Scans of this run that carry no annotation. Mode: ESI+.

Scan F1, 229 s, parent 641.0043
641.0087 ... 7%
637.9827 ... 5%
622.0491 ... 4%
604.0038 ... 5%
603.0269 ... 11%
602.0233 ... 100%
601.8910 ... 4%
582.0143 ... 8%
540.0096 ... 5%
455.9913 ... 5%
435.9619 ... 5%

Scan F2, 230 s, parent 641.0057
641.0090 ... 8%
637.9832 ... 5%
622.0365 ... 8%
603.0277 ... 23%
602.0167 ... 100%
583.0115 ... 4%
582.0158 ... 5%
562.0175 ... 5%
558.0165 ... 5%
540.0082 ... 6%
538.0212 ... 8%
518.0007 ... 4%
457.9857 ... 4%
455.9877 ... 6%
415.9770 ... 4%
331.1754 ... 4%
228.9248 ... 6%
212.9208 ... 5%
168.0130 ... 5%
151.0003 ... 4%

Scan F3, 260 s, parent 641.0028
641.0093 ... 10%
637.9673 ... 7%
603.0255 ... 12%
602.0189 ... 100%
582.0028 ... 4%
540.0029 ... 10%
511.0459 ... 8%
455.9809 ... 5%
453.9973 ... 8%
353.1299 ... 4%
351.9425 ... 6%
343.1806 ... 5%
338.0878 ... 5%
294.0132 ... 4%
286.9338 ... 5%

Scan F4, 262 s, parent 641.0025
641.0052 ... 25%
637.9684 ... 7%
619.9549 ... 4%
617.9860 ... 6%
603.0255 ... 16%
602.0256 ... 100%
601.9331 ... 4%
584.0992 ... 5%
582.0164 ... 7%
561.9974 ... 5%
541.9886 ... 4%
540.0024 ... 7%
517.9949 ... 9%
493.0758 ... 5%
477.9819 ... 5%
475.2018 ... 5%
455.9872 ... 19%
435.9962 ... 4%
431.6783 ... 4%
242.9000 ... 4%

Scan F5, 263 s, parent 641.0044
641.0059 ... 14%
622.0215 ... 8%
603.0273 ... 24%
602.0206 ... 100%
582.0454 ... 6%
540.9960 ... 6%
540.0065 ... 9%
538.0064 ... 5%
501.0170 ... 5%
477.9939 ... 5%
469.4175 ... 7%
455.9738 ... 12%
394.9973 ... 5%
350.9814 ... 5%
300.0418 ... 5%
290.9366 ... 5%
251.1802 ... 5%
214.9422 ... 7%
165.1036 ... 5%

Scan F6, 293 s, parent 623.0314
623.0318 ... 95%
559.0167 ... 4%
558.0162 ... 35%
541.0093 ... 13%
540.0056 ... 100%
478.9887 ... 5%
477.9890 ... 41%
475.9934 ... 23%
457.9807 ... 6%
455.9860 ... 21%
415.9705 ... 13%
413.9760 ... 16%
395.9666 ... 5%
393.9695 ... 20%
353.9560 ... 5%
351.9602 ... 8%
333.9487 ... 4%
331.9526 ... 10%
291.9371 ... 4%
290.9280 ... 4%
289.9437 ... 6%
287.9473 ... 4%

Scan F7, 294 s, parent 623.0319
623.0302 ... 92%
558.0166 ... 33%
541.0060 ... 11%
540.0055 ... 100%
478.9865 ... 5%
477.9883 ... 40%
475.9924 ... 20%
457.9824 ... 6%
455.9861 ... 21%
415.9720 ... 15%
413.9766 ... 15%
395.9645 ... 4%
393.9702 ... 21%
353.9548 ... 5%
351.9585 ... 9%
333.9485 ... 4%
331.9529 ... 12%
329.9587 ... 5%
289.9425 ... 7%
287.9476 ... 5%
269.9371 ... 4%

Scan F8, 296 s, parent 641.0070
603.0295 ... 24%
602.0223 ... 100%
599.2031 ... 7%
583.0308 ... 6%
582.0161 ... 8%
571.0738 ... 7%
540.0144 ... 15%
518.0123 ... 7%
517.9714 ... 10%
503.9042 ... 7%
503.0261 ... 9%
476.0007 ... 6%
466.6948 ... 6%
418.1576 ... 7%
398.1390 ... 7%
378.9415 ... 7%
301.2250 ... 6%
241.1149 ... 7%
240.0683 ... 6%
230.9785 ... 7%
217.0862 ... 6%
216.9781 ... 6%

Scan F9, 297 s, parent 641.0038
640.9968 ... 11%
619.9257 ... 6%
603.0349 ... 15%
602.0223 ... 100%
600.0034 ... 7%
582.0017 ... 8%
576.0269 ... 5%
538.0072 ... 5%
524.9908 ... 6%
438.9206 ... 6%
437.8902 ... 6%
355.9550 ... 7%
328.7714 ... 6%
312.9272 ... 6%
304.9940 ... 5%
266.9772 ... 8%
247.0977 ... 11%
223.1026 ... 7%

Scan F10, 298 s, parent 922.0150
922.0137 ... 100%
789.9902 ... 9%
635.7728 ... 2%
572.9004 ... 2%
557.0408 ... 2%
343.1060 ... 2%
331.0668 ... 2%
207.0484 ... 3%
198.0081 ... 2%

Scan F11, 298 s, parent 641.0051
640.9990 ... 21%
604.0281 ... 9%
603.0094 ... 20%
602.0195 ... 100%
601.8876 ... 11%
601.4716 ... 10%
518.0131 ... 9%
510.5390 ... 10%
446.7905 ... 8%
445.0673 ... 8%
331.2299 ... 8%
276.9034 ... 8%
211.0951 ... 11%
109.0677 ... 10%

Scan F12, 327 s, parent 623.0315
623.0322 ... 100%
559.0180 ... 5%
558.0165 ... 35%
541.0070 ... 10%
540.0054 ... 97%
478.9895 ... 4%
477.9886 ... 36%
475.9927 ... 23%
457.9825 ... 7%
455.9855 ... 18%
415.9713 ... 14%
413.9748 ... 15%
395.9657 ... 5%
393.9696 ... 20%
353.9558 ... 5%
351.9601 ... 9%
333.9499 ... 4%
331.9535 ... 12%
291.9401 ... 4%
289.9440 ... 6%
287.9484 ... 5%

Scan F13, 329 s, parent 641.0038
603.0260 ... 21%
602.0212 ... 100%
562.0037 ... 10%
539.9932 ... 9%
538.0048 ... 9%
508.8117 ... 9%
383.9697 ... 11%
371.9687 ... 10%
337.2513 ... 9%
304.1862 ... 12%
274.9808 ... 12%
216.0391 ... 12%
166.1605 ... 9%
138.9065 ... 10%

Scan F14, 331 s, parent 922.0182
922.0118 ... 100%
757.0179 ... 3%
666.8257 ... 3%
651.6242 ... 3%
622.0430 ... 4%
610.9843 ... 3%
524.8669 ... 3%
500.2485 ... 3%
407.9681 ... 3%
298.1336 ... 3%
232.8303 ... 3%
220.1194 ... 3%
199.0166 ... 3%
152.8929 ... 3%

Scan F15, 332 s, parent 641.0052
641.0071 ... 26%
603.0265 ... 18%
602.0206 ... 100%
540.0068 ... 26%
538.0007 ... 11%
320.9737 ... 10%
279.0328 ... 13%
158.9093 ... 10%
152.0761 ... 15%
144.0789 ... 10%
118.0010 ... 10%

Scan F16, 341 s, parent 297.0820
295.1783 ... 10%
285.0309 ... 14%
285.0021 ... 11%
284.0312 ... 30%
283.0276 ... 100%
282.0576 ... 15%
281.0519 ... 26%
277.1462 ... 10%
273.0746 ... 8%
268.9865 ... 14%
267.0014 ... 72%
265.0139 ... 25%
248.9834 ... 12%
237.1148 ... 9%
227.0252 ... 12%
225.0423 ... 45%
219.2199 ... 9%
179.1555 ... 14%
154.1280 ... 11%
149.0259 ... 10%
125.1407 ... 12%
107.0923 ... 11%

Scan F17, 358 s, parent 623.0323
623.0324 ... 88%
558.0158 ... 32%
541.0071 ... 11%
540.0050 ... 100%
477.9887 ... 37%
475.9927 ... 21%
457.9817 ... 7%
455.9862 ... 19%
415.9719 ... 14%
413.9755 ... 15%
395.9669 ... 4%
393.9684 ... 23%
373.9640 ... 5%
353.9546 ... 4%
351.9586 ... 9%
331.9520 ... 12%
329.9556 ... 4%
291.9383 ... 5%
290.9287 ... 5%
289.9432 ... 8%
287.9469 ... 6%

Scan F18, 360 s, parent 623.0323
623.0309 ... 93%
558.0163 ... 35%
541.0093 ... 13%
540.0062 ... 100%
477.9891 ... 38%
475.9915 ... 22%
457.9846 ... 7%
455.9878 ... 19%
415.9718 ... 14%
413.9766 ... 15%
395.9641 ... 5%
393.9698 ... 20%
373.9648 ... 4%
353.9564 ... 5%
351.9598 ... 9%
331.9534 ... 11%
329.9602 ... 5%
311.9468 ... 5%
290.9275 ... 5%
289.9424 ... 8%
287.9488 ... 6%
269.9391 ... 5%

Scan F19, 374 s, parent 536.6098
536.6074 ... 100%
534.6091 ... 5%
358.1629 ... 6%
297.2301 ... 5%
267.2692 ... 5%
257.2676 ... 5%
132.9777 ... 5%

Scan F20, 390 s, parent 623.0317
623.0328 ... 91%
558.0171 ... 31%
541.0092 ... 12%
540.0061 ... 100%
478.9898 ... 5%
477.9881 ... 42%
475.9934 ... 24%
457.9812 ... 7%
455.9864 ... 22%
415.9722 ... 14%
413.9757 ... 16%
395.9649 ... 5%
393.9694 ... 24%
373.9646 ... 4%
353.9569 ... 7%
351.9598 ... 11%
333.9492 ... 4%
331.9544 ... 11%
311.9471 ... 4%
291.9396 ... 5%
290.9272 ... 6%
289.9427 ... 7%

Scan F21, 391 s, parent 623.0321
623.0317 ... 90%
558.0170 ... 34%
541.0051 ... 11%
540.0063 ... 100%
478.9904 ... 5%
477.9886 ... 40%
475.9920 ... 25%
457.9837 ... 7%
455.9875 ... 21%
415.9706 ... 16%
413.9773 ... 16%
395.9669 ... 5%
393.9717 ... 23%
373.9630 ... 6%
351.9598 ... 9%
349.9631 ... 4%
331.9534 ... 13%
291.9409 ... 4%
290.9292 ... 5%
289.9414 ... 8%
287.9483 ... 6%
269.9363 ... 5%

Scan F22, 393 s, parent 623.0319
623.0316 ... 99%
559.0197 ... 5%
558.0172 ... 30%
541.0106 ... 11%
540.0056 ... 100%
477.9885 ... 40%
475.9920 ... 22%
457.9823 ... 7%
455.9863 ... 19%
415.9714 ... 15%
413.9781 ... 15%
393.9700 ... 22%
373.9622 ... 4%
353.9583 ... 4%
351.9586 ... 8%
331.9536 ... 12%
291.9365 ... 4%
289.9427 ... 8%
269.9375 ... 5%
125.9947 ... 5%

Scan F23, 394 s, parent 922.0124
922.0109 ... 100%
808.5740 ... 3%
807.5500 ... 4%
790.0031 ... 5%
708.0370 ... 3%
692.8846 ... 3%
677.9601 ... 3%
657.9753 ... 3%
623.4927 ... 5%
597.4842 ... 3%
531.3635 ... 3%
521.9349 ... 3%
337.2696 ... 11%
329.9974 ... 3%
303.0212 ... 5%
302.1436 ... 3%
301.1334 ... 3%
301.1118 ... 3%
146.9872 ... 6%

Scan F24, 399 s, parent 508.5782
508.5786 ... 100%
430.2341 ... 5%
415.8962 ... 5%
393.2621 ... 6%
367.3211 ... 7%
330.8134 ... 6%
284.3356 ... 7%
269.0557 ... 5%
224.8826 ... 6%
95.0918 ... 6%

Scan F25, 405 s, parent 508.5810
508.5804 ... 100%
506.2972 ... 6%
399.8003 ... 7%
303.8875 ... 4%
263.2020 ... 5%
173.1276 ... 4%
145.0533 ... 8%

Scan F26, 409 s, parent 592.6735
592.6735 ... 100%
590.6544 ... 5%
589.4597 ... 5%
326.3668 ... 5%
279.2342 ... 5%
205.0468 ... 5%
140.0757 ... 8%

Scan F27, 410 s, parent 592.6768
592.6799 ... 100%
590.6700 ... 8%
371.1644 ... 5%
329.9661 ... 5%
289.0508 ... 5%
282.2711 ... 5%
229.0991 ... 6%
164.9250 ... 5%
155.0216 ... 7%
104.1164 ... 6%

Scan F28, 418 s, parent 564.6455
564.6413 ... 100%
312.3191 ... 3%
311.2879 ... 3%
291.1939 ... 4%
284.1521 ... 3%
275.9581 ... 3%
257.0162 ... 4%
254.8969 ... 4%
105.0774 ... 4%

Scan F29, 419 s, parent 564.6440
564.6451 ... 100%
527.3314 ... 4%
313.0132 ... 3%
301.2820 ... 4%
268.2700 ... 4%
184.0711 ... 4%
164.9343 ... 4%

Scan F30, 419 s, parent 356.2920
354.4092 ... 27%
354.3749 ... 5%
354.2599 ... 5%
331.3141 ... 7%
314.3359 ... 7%
313.2903 ... 7%
286.9647 ... 5%
236.2276 ... 4%
234.2234 ... 24%
229.2115 ... 5%
221.1872 ... 4%
207.1861 ... 9%
206.1932 ... 52%
206.1344 ... 6%
185.0803 ... 5%
184.0738 ... 100%
183.0609 ... 4%
178.1597 ... 6%
155.1165 ... 4%
131.0980 ... 6%
125.0038 ... 10%
105.0653 ... 7%

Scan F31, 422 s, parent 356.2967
354.4091 ... 21%
332.2920 ... 6%
321.1759 ... 5%
313.2891 ... 8%
301.3318 ... 4%
288.2538 ... 5%
258.1617 ... 5%
234.2254 ... 12%
219.1025 ... 4%
207.1936 ... 14%
206.1897 ... 56%
185.0779 ... 6%
184.0744 ... 100%
180.0884 ... 4%
167.1154 ... 5%
166.1647 ... 4%
162.0505 ... 4%
125.0060 ... 8%
108.0836 ... 6%
108.0627 ... 5%

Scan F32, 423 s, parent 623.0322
623.0301 ... 94%
559.0215 ... 4%
558.0165 ... 36%
541.0103 ... 12%
540.0054 ... 100%
477.9875 ... 38%
475.9930 ... 20%
457.9818 ... 7%
455.9867 ... 19%
415.9702 ... 14%
413.9774 ... 15%
395.9664 ... 5%
393.9698 ... 26%
351.9587 ... 7%
331.9537 ... 12%
329.9566 ... 4%
291.9390 ... 6%
290.9264 ... 5%
289.9429 ... 8%
269.9374 ... 5%

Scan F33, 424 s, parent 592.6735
592.6767 ... 100%
590.6617 ... 8%
589.6416 ... 3%
576.6286 ... 3%
409.1397 ... 2%
407.7890 ... 3%
340.3874 ... 2%
318.2395 ... 3%
293.1667 ... 3%
284.3341 ... 5%
232.9581 ... 2%
221.1389 ... 2%
184.0756 ... 3%
149.0180 ... 2%
140.9666 ... 2%
107.0911 ... 3%

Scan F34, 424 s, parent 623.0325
623.0304 ... 94%
558.0157 ... 34%
541.0068 ... 12%
540.0052 ... 100%
477.9878 ... 40%
475.9919 ... 26%
457.9850 ... 5%
455.9860 ... 20%
415.9720 ... 15%
413.9746 ... 17%
393.9696 ... 24%
373.9644 ... 4%
351.9587 ... 9%
333.9476 ... 5%
331.9517 ... 12%
291.9395 ... 4%
290.9263 ... 5%
289.9439 ... 7%
287.9481 ... 5%

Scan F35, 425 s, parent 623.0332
623.0325 ... 100%
559.0201 ... 5%
558.0172 ... 33%
541.0070 ... 13%
540.0052 ... 99%
477.9888 ... 43%
475.9932 ... 21%
457.9796 ... 7%
455.9859 ... 21%
415.9717 ... 15%
413.9761 ... 18%
395.9659 ... 5%
393.9702 ... 26%
373.9627 ... 5%
353.9541 ... 6%
352.9428 ... 4%
351.9590 ... 10%
331.9537 ... 13%
311.9478 ... 6%
291.9379 ... 4%
289.9432 ... 7%
287.9466 ... 6%

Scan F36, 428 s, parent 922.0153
922.0137 ... 100%
808.5729 ... 9%
807.6146 ... 5%
807.5622 ... 5%
766.5254 ... 6%
749.5009 ... 5%
747.5170 ... 5%
624.4971 ... 7%
623.5142 ... 6%
601.5194 ... 7%
453.9412 ... 5%
366.1031 ... 5%
338.2801 ... 6%
337.2751 ... 19%
319.2560 ... 5%
302.9551 ... 5%
289.2420 ... 6%
263.2382 ... 9%
198.9685 ... 5%
149.1351 ... 5%
138.0659 ... 6%
123.1214 ... 5%

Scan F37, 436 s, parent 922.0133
922.0141 ... 100%
835.5765 ... 5%
807.5880 ... 5%
806.5609 ... 4%
790.5236 ... 4%
788.5196 ... 6%
747.4908 ... 7%
638.1652 ... 5%
621.1697 ... 4%
471.7231 ... 4%
429.3654 ... 4%
337.2738 ... 21%
335.2768 ... 5%
325.0058 ... 6%
324.2252 ... 4%
204.0851 ... 10%
184.0767 ... 13%
178.0560 ... 6%
161.0496 ... 4%
146.9843 ... 5%
109.1048 ... 7%
97.1101 ... 6%

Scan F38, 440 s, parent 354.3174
340.3454 ... 5%
254.2565 ... 5%
234.2193 ... 17%
224.2012 ... 4%
208.2070 ... 5%
207.1915 ... 11%
206.1940 ... 71%
185.0735 ... 8%
184.0735 ... 100%
125.0020 ... 19%
119.0852 ... 7%
117.0850 ... 6%
111.1181 ... 5%
109.0861 ... 6%
109.0652 ... 5%
108.0848 ... 5%
105.0738 ... 18%
98.9902 ... 5%

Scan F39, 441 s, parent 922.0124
922.0169 ... 100%
806.5662 ... 16%
789.9805 ... 7%
788.4924 ... 4%
748.5189 ... 7%
747.4346 ... 4%
723.5599 ... 5%
664.4848 ... 6%
623.5362 ... 4%
623.4957 ... 4%
597.4800 ... 5%
495.3896 ... 4%
367.2485 ... 4%
337.2731 ... 34%
330.9807 ... 5%
321.1680 ... 5%
251.0909 ... 5%
204.0921 ... 4%
195.1078 ... 4%
146.9834 ... 22%
111.0856 ... 4%

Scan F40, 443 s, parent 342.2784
340.3915 ... 16%
207.1956 ... 13%
206.1922 ... 96%
185.0801 ... 9%
184.0746 ... 100%
125.0039 ... 14%
122.1026 ... 6%

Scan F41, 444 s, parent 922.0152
922.0106 ... 100%
887.0783 ... 5%
807.5592 ... 4%
806.5844 ... 4%
788.5114 ... 5%
752.1560 ... 5%
747.4983 ... 6%
731.5049 ... 4%
680.5075 ... 4%
565.9624 ... 4%
532.4402 ... 4%
516.4951 ... 4%
442.2596 ... 4%
366.1177 ... 4%
338.2744 ... 11%
337.2726 ... 12%
321.0367 ... 5%
313.2715 ... 5%
300.2996 ... 4%
184.0676 ... 11%
163.1528 ... 5%
146.9827 ... 22%

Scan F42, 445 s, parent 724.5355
724.5427 ... 11%
666.4766 ... 6%
665.4696 ... 10%
664.4737 ... 50%
587.5377 ... 10%
580.5143 ... 7%
541.4792 ... 21%
540.4742 ... 37%
388.2602 ... 17%
361.2877 ... 5%
340.2838 ... 7%
339.2890 ... 11%
338.2806 ... 10%
337.2726 ... 59%
335.2477 ... 6%
290.2850 ... 12%
249.2243 ... 5%
185.0784 ... 6%
184.0743 ... 100%
177.1658 ... 6%
146.9850 ... 18%
97.1099 ... 6%

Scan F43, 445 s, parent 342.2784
340.3990 ... 12%
207.1944 ... 17%
206.1916 ... 90%
185.0812 ... 6%
184.0749 ... 100%
125.0057 ... 6%
108.0843 ... 4%

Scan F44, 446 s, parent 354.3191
285.1524 ... 4%
234.2219 ... 6%
207.1927 ... 22%
206.1920 ... 65%
196.9882 ... 5%
188.1546 ... 5%
185.0795 ... 7%
184.0737 ... 100%
184.0495 ... 7%
132.0594 ... 5%
131.0929 ... 5%
125.0701 ... 4%
125.0045 ... 14%
117.0774 ... 7%
108.0880 ... 11%
104.1140 ... 6%

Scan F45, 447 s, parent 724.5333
665.4579 ... 14%
664.4669 ... 27%
587.5412 ... 14%
542.4889 ... 5%
541.4792 ... 21%
540.4728 ... 37%
500.4763 ... 5%
339.2896 ... 12%
338.2816 ... 10%
337.2730 ... 38%
308.3024 ... 4%
306.2817 ... 4%
257.1600 ... 5%
185.0812 ... 4%
184.0750 ... 100%
149.1333 ... 5%
146.9843 ... 25%
135.1191 ... 8%
131.0900 ... 7%
119.0890 ... 6%
105.0698 ... 4%
95.0933 ... 9%

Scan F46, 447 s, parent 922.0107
922.0172 ... 100%
864.4775 ... 4%
862.4694 ... 4%
807.5804 ... 6%
806.5652 ... 7%
747.4813 ... 7%
723.5309 ... 4%
665.4542 ... 4%
601.5096 ... 7%
576.4929 ... 4%
467.3822 ... 4%
393.0446 ... 4%
337.2729 ... 21%
315.0164 ... 5%
263.2136 ... 5%
204.0888 ... 6%
189.1576 ... 5%
185.9890 ... 4%
184.0801 ... 9%
149.1453 ... 5%
146.9875 ... 5%
104.1111 ... 5%

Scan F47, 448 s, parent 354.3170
295.2714 ... 5%
234.2290 ... 5%
220.8971 ... 6%
208.2072 ... 12%
207.1954 ... 8%
206.1914 ... 39%
202.1157 ... 5%
184.0756 ... 100%
163.0330 ... 4%
145.1068 ... 6%
125.0024 ... 16%
124.0918 ... 6%
121.0909 ... 8%
117.0768 ... 8%
113.0843 ... 5%
109.1094 ... 5%
98.9906 ... 10%
97.1033 ... 6%
95.0929 ... 6%

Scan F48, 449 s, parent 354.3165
230.1379 ... 6%
207.1954 ... 5%
206.1932 ... 71%
185.0749 ... 7%
184.0746 ... 100%
184.0443 ... 5%
125.0047 ... 8%
121.0942 ... 4%
117.0778 ... 6%
103.0623 ... 5%
101.0494 ... 4%

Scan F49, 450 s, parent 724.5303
665.4687 ... 8%
664.4620 ... 37%
587.5204 ... 6%
585.5291 ... 8%
542.4831 ... 15%
541.4758 ... 24%
540.4702 ... 71%
388.2581 ... 12%
339.2886 ... 6%
338.2749 ... 21%
337.2721 ... 73%
263.2334 ... 6%
243.2034 ... 7%
187.1499 ... 6%
185.0766 ... 15%
184.0747 ... 100%
175.1445 ... 8%
146.9853 ... 13%
145.1012 ... 8%
137.1344 ... 8%
123.1198 ... 8%
95.0924 ... 6%

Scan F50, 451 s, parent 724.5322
666.4749 ... 5%
665.4721 ... 13%
664.4678 ... 19%
587.5433 ... 21%
585.5145 ... 7%
541.4696 ... 20%
540.4702 ... 56%
388.2623 ... 8%
339.2848 ... 11%
338.2757 ... 20%
337.2720 ... 54%
336.2629 ... 6%
306.2683 ... 7%
291.1645 ... 5%
290.2812 ... 13%
186.0772 ... 10%
185.0764 ... 9%
184.0751 ... 100%
146.9823 ... 20%
137.1347 ... 5%
121.1057 ... 8%
113.1314 ... 5%

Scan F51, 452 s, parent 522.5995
522.5936 ... 100%
520.5691 ... 5%
508.4084 ... 3%
455.3174 ... 3%
298.3157 ... 2%
296.3310 ... 4%
270.3146 ... 6%
268.3011 ... 5%
256.2905 ... 5%
184.0715 ... 5%
169.0352 ... 3%

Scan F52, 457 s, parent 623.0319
623.0323 ... 90%
558.0170 ... 32%
541.0092 ... 11%
540.0057 ... 100%
477.9890 ... 44%
475.9940 ... 22%
457.9822 ... 6%
455.9867 ... 20%
415.9721 ... 15%
413.9757 ... 17%
395.9662 ... 4%
393.9702 ... 22%
373.9636 ... 4%
353.9546 ... 4%
351.9592 ... 9%
333.9500 ... 4%
331.9535 ... 11%
329.9579 ... 6%
311.9461 ... 4%
291.9391 ... 4%
289.9423 ... 7%
269.9382 ... 5%

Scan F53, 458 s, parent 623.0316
623.0323 ... 100%
558.0145 ... 33%
541.0067 ... 12%
540.0054 ... 100%
478.9841 ... 5%
477.9874 ... 38%
475.9910 ... 27%
457.9829 ... 6%
455.9869 ... 24%
415.9728 ... 16%
413.9749 ... 16%
395.9680 ... 5%
393.9697 ... 20%
353.9538 ... 6%
351.9596 ... 8%
333.9480 ... 5%
331.9538 ... 13%
329.9564 ... 5%
291.9392 ... 5%
289.9436 ... 8%
287.9480 ... 6%
269.9358 ... 5%

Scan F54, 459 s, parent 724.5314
724.5336 ... 7%
665.4588 ... 6%
664.4669 ... 17%
587.5333 ... 11%
585.5273 ... 15%
542.4839 ... 5%
541.4763 ... 8%
540.4706 ... 23%
388.2637 ... 7%
339.2843 ... 19%
338.2783 ... 14%
337.2724 ... 48%
304.2669 ... 7%
290.2892 ... 5%
263.2336 ... 8%
206.0507 ... 5%
184.0746 ... 100%
146.9828 ... 11%
135.1237 ... 5%
109.1060 ... 16%
105.0736 ... 5%
104.1118 ... 9%

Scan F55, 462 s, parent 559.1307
559.1296 ... 100%
359.0612 ... 3%
358.0672 ... 6%
357.0677 ... 12%
356.0713 ... 5%
355.0670 ... 3%
305.0135 ... 4%
303.0251 ... 2%
302.0591 ... 4%
301.0578 ... 9%
300.0620 ... 5%
299.0618 ... 8%
288.0047 ... 2%
287.0082 ... 8%
286.0100 ... 4%
285.0078 ... 6%
228.0390 ... 5%
227.0404 ... 8%
226.0453 ... 6%
225.0446 ... 13%
224.0633 ... 6%
223.0645 ... 12%

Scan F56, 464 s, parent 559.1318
559.1341 ... 100%
374.0771 ... 7%
357.0640 ... 13%
355.0807 ... 8%
328.0305 ... 7%
302.3042 ... 7%
302.0639 ... 10%
301.0544 ... 17%
299.0722 ... 9%
298.0851 ... 7%
290.0046 ... 8%
287.0046 ... 18%
283.0308 ... 8%
267.2077 ... 7%
241.0854 ... 7%
227.0421 ... 18%
227.0217 ... 10%
226.0514 ... 15%
225.0468 ... 24%
224.0656 ... 17%
223.0603 ... 25%
145.0548 ... 7%

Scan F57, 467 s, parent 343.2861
209.2102 ... 9%
208.2072 ... 47%
207.1965 ... 4%
206.1897 ... 35%
185.0787 ... 10%
184.0752 ... 100%
125.0030 ... 13%

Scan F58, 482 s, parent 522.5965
522.5944 ... 100%
520.5759 ... 4%
506.5655 ... 2%
365.2697 ... 1%
323.3314 ... 1%
297.3284 ... 1%
296.3272 ... 6%
272.2916 ... 1%
271.3246 ... 2%
270.3127 ... 3%
268.2990 ... 6%
268.2711 ... 1%
267.2683 ... 3%
239.2369 ... 3%
208.2143 ... 1%
184.0724 ... 3%
165.1629 ... 1%
123.1201 ... 1%
109.1104 ... 2%

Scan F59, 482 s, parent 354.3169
209.2082 ... 8%
208.2060 ... 68%
206.1934 ... 16%
185.0827 ... 7%
184.0754 ... 100%
180.1775 ... 8%
125.0027 ... 15%

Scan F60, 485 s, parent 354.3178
313.3298 ... 5%
209.2112 ... 12%
208.2069 ... 56%
206.1906 ... 8%
185.0767 ... 7%
184.0753 ... 100%
180.1780 ... 6%
125.0033 ... 10%

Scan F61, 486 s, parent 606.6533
606.6526 ... 100%
604.6679 ... 3%
604.6226 ... 3%
591.6597 ... 4%
590.6582 ... 10%
588.6384 ... 2%
523.2427 ... 2%
355.3804 ... 2%
354.3804 ... 2%
352.3917 ... 7%
341.3988 ... 3%
340.3964 ... 2%
339.3818 ... 2%
326.3752 ... 3%
323.3260 ... 14%
298.3465 ... 2%
296.3310 ... 9%
295.3072 ... 3%
285.3353 ... 3%
284.3355 ... 2%
268.2593 ... 4%
267.2644 ... 9%

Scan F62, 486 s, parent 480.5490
480.5476 ... 100%
478.9189 ... 2%
478.5338 ... 3%
356.3931 ... 3%
301.1161 ... 2%
300.0601 ... 2%
287.3347 ... 2%
284.3326 ... 2%
256.3053 ... 3%
172.2036 ... 4%
140.0736 ... 2%
115.0837 ... 3%

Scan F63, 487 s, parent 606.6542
606.6540 ... 100%
604.6599 ... 4%
603.5278 ... 2%
591.6587 ... 2%
590.6514 ... 6%
352.3975 ... 4%
352.3269 ... 2%
341.3987 ... 2%
338.3811 ... 3%
326.3810 ... 2%
323.3296 ... 7%
298.3100 ... 2%
296.3388 ... 6%
296.3114 ... 3%
285.3349 ... 2%
284.3351 ... 5%
283.2063 ... 2%
267.2713 ... 7%
191.1081 ... 2%
139.0759 ... 2%
123.1245 ... 2%
109.1078 ... 2%

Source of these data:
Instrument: impact
Study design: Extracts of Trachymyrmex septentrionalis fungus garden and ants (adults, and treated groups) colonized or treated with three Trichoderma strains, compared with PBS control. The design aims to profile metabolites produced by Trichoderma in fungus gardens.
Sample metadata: run type: blank
Data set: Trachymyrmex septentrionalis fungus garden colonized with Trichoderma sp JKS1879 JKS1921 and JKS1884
